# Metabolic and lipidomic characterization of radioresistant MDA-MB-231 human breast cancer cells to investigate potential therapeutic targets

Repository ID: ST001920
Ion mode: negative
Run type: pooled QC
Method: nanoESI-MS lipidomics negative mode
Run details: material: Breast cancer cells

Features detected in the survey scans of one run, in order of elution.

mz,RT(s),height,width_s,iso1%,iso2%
830.9,7,2.2e3,3,-,-
819.1,7,1.9e3,4,-,-
723.6,7,1.7e3,2,-,-
862.6,7,2.3e3,4,-,-
548.1,7,2.3e3,5,-,-
762.8,7,2.1e3,3,-,-
1015.5,7,1.8e3,3,-,-
1056.9,7,1.7e3,2,-,-
816.0,7,1.7e3,1,-,-
1085.8,7,1.6e3,2,-,-
817.5,7,1.5e3,1,-,-
771.6,7,1.5e3,2,-,-
778.6,7,1.5e3,2,-,-
767.6,7,1.4e3,3,-,-
570.2,7,1.3e3,1,-,-
804.5,7,2.5e3,7,-,-
649.1,7,1.9e3,3,-,-
1050.8,7,1.8e3,1,-,-
648.3,7,1.6e3,5,-,-
803.4,7,1.6e3,1,-,-
1081.0,7,1.5e3,1,-,-
525.1,7,1.5e3,1,-,-
554.1,7,1.5e3,1,-,-
1032.8,7,1.2e3,1,-,-
540.3,7,2.8e3,2,-,-
634.1,7,2.8e3,9,-,-
630.3,7,2.5e3,10,-,-
1069.0,7,2.4e3,4,-,-
810.8,7,2.3e3,3,-,-
776.5,7,2.3e3,5,-,-
865.5,7,2.3e3,7,-,-
601.1,7,2.2e3,13,-,-
693.5,7,2.2e3,1,-,-
508.0,7,2.1e3,9,-,-
811.6,7,2.0e3,3,-,-
745.7,7,2.0e3,3,-,-
742.6,7,2.0e3,5,-,-
625.4,7,1.9e3,3,-,-
1062.2,7,1.9e3,2,-,-
782.0,7,1.9e3,2,-,-
814.2,7,1.8e3,1,-,-
793.5,7,1.8e3,3,-,-
554.4,7,1.8e3,5,-,-
1093.7,7,1.6e3,2,88,-
909.4,7,1.6e3,1,-,-
1095.4,7,1.6e3,2,-,-
623.5,7,1.6e3,1,-,-
1061.4,7,1.6e3,3,-,-
654.0,7,1.5e3,1,-,-
813.2,7,1.3e3,1,-,-
627.3,7,1.3e3,2,-,-
602.4,7,1.3e3,1,-,-
730.5,7,1.1e3,2,-,-
510.1,7,2.8e3,8,-,-
846.4,7,2.3e3,6,-,-
1086.4,7,2.2e3,5,-,-
548.1,7,2.1e3,12,-,-
1078.5,7,2.0e3,5,-,-
864.9,7,1.9e3,1,-,-
858.5,7,1.6e3,1,-,-
1053.6,7,1.5e3,2,-,-
1091.1,7,1.5e3,4,-,-
660.3,7,1.5e3,1,-,-
1030.9,7,1.5e3,1,-,-
1000.3,7,1.4e3,1,-,-
522.9,7,1.3e3,2,-,-
872.6,8,1.8e3,2,-,-
569.2,8,2.2e3,6,-,-
641.0,8,2.1e3,4,-,-
1034.8,8,1.9e3,3,-,-
751.5,8,1.7e3,4,-,-
782.4,8,1.5e3,3,-,-
764.8,8,1.5e3,1,-,-
840.3,8,1.4e3,2,-,-
507.1,8,2.0e3,12,-,-
844.1,8,2.0e3,1,-,-
842.4,8,1.7e3,1,-,-
1043.4,8,1.6e3,3,-,-
1030.3,8,1.6e3,2,-,-
1054.5,8,1.5e3,3,-,-
629.7,8,1.4e3,1,-,-
1072.7,8,1.4e3,1,-,-
1046.4,8,1.1e3,1,-,-
911.5,8,2.0e3,2,-,-
484.2,8,1.9e3,5,-,-
845.4,8,1.8e3,4,-,-
643.0,8,1.7e3,4,-,-
1081.4,8,1.7e3,2,-,-
1058.4,8,1.6e3,1,-,-
734.5,8,1.5e3,1,-,-
857.7,8,1.4e3,1,-,-
984.5,8,1.4e3,1,-,-
746.5,8,2.6e3,11,-,-
1062.5,8,2.3e3,7,-,-
792.2,8,2.2e3,3,-,-
791.7,8,2.0e3,2,-,-
636.4,8,1.8e3,3,-,-
1059.6,8,1.8e3,4,-,-
622.5,8,1.7e3,2,-,-
733.2,8,1.7e3,2,-,-
1115.7,8,1.3e3,1,-,-
1042.8,8,2.5e3,2,65,-
811.2,8,2.4e3,7,-,-
812.0,8,2.1e3,3,-,-
1096.4,8,2.1e3,2,-,-
666.1,8,1.9e3,2,-,-
783.2,8,1.9e3,3,-,-
509.7,8,1.8e3,1,-,-
802.4,8,1.4e3,2,-,-
668.1,8,1.2e3,1,-,-
1041.4,8,2.8e3,4,-,-
604.9,8,2.0e3,6,-,-
766.8,8,1.8e3,1,-,-
1031.6,8,1.8e3,1,-,-
1056.7,8,1.6e3,3,-,-
721.6,8,2.3e3,4,-,-
773.6,8,2.3e3,3,-,-
1037.4,8,2.2e3,4,-,-
820.5,8,2.2e3,2,-,-
869.6,8,1.7e3,2,-,-
659.8,8,1.7e3,1,-,-
1037.9,9,2.1e3,2,-,-
821.5,9,2.0e3,5,-,-
1087.5,9,1.9e3,4,-,-
1015.4,9,1.9e3,4,-,-
720.5,9,1.8e3,3,-,-
1029.5,9,1.7e3,4,-,-
1010.5,9,1.7e3,3,90,-
1015.7,9,1.6e3,1,-,-
1076.9,9,1.4e3,1,-,-
775.6,9,2.7e3,2,-,-
772.5,9,2.6e3,5,-,-
744.6,9,2.0e3,9,-,-
829.7,9,1.7e3,5,-,-
1056.2,9,1.7e3,3,-,-
792.8,9,1.4e3,1,-,-
506.1,9,1.4e3,2,-,-
578.6,9,2.4e3,1,-,-
1070.3,9,2.1e3,1,-,-
757.3,9,1.8e3,1,-,-
638.9,9,1.7e3,6,-,-
813.8,9,1.6e3,1,-,-
575.0,9,1.5e3,2,-,-
523.3,9,1.4e3,1,-,-
1052.6,9,1.3e3,2,-,-
774.5,9,2.5e3,2,-,-
1012.6,9,2.5e3,5,-,-
579.5,9,2.5e3,5,-,-
639.3,9,2.2e3,2,-,-
532.7,9,1.8e3,1,-,-
637.3,9,1.7e3,4,-,-
815.5,9,1.6e3,1,-,-
554.8,9,1.6e3,3,-,-
1058.2,9,1.4e3,2,-,-
655.1,9,1.3e3,1,-,-
627.1,9,1.3e3,1,-,-
1032.6,9,1.2e3,1,-,-
722.6,9,2.7e3,7,-,-
575.7,9,2.5e3,4,-,-
1087.9,9,2.4e3,3,-,-
540.4,9,2.2e3,1,-,-
909.7,9,1.8e3,1,-,-
1092.5,9,1.8e3,2,-,-
1057.7,9,1.6e3,3,-,-
913.6,9,1.5e3,3,-,-
524.3,9,1.4e3,5,-,-
483.2,9,1.3e3,1,-,-
635.3,9,2.6e3,1,-,-
1038.3,9,2.6e3,5,-,-
575.6,9,2.3e3,1,-,-
864.3,9,2.2e3,3,-,-
1085.5,9,2.2e3,3,-,-
599.1,9,2.0e3,3,-,-
830.3,9,1.9e3,1,-,-
1093.9,9,1.5e3,2,-,-
615.3,9,2.8e3,2,-,-
1065.5,9,2.7e3,2,-,-
775.4,9,2.2e3,2,-,-
649.1,9,2.1e3,4,-,-
874.7,9,1.9e3,1,-,-
744.6,9,1.9e3,5,-,-
1087.2,9,1.7e3,3,-,-
890.4,9,1.7e3,1,-,-
646.3,9,1.3e3,1,-,-
850.7,9,1.3e3,1,-,-
779.7,9,1.1e3,1,-,-
883.5,10,2.5e3,7,-,-
840.4,10,2.0e3,1,-,-
732.3,10,1.7e3,4,-,-
814.1,10,1.6e3,3,-,-
548.4,10,1.6e3,1,-,-
621.2,10,1.6e3,1,-,-
1010.8,10,1.6e3,1,-,-
659.4,10,1.5e3,2,-,-
791.1,10,1.5e3,2,-,-
839.6,10,1.4e3,2,-,-
654.8,10,1.4e3,2,-,-
623.9,10,2.6e3,5,-,-
913.5,10,2.4e3,5,-,-
859.5,10,2.2e3,1,-,-
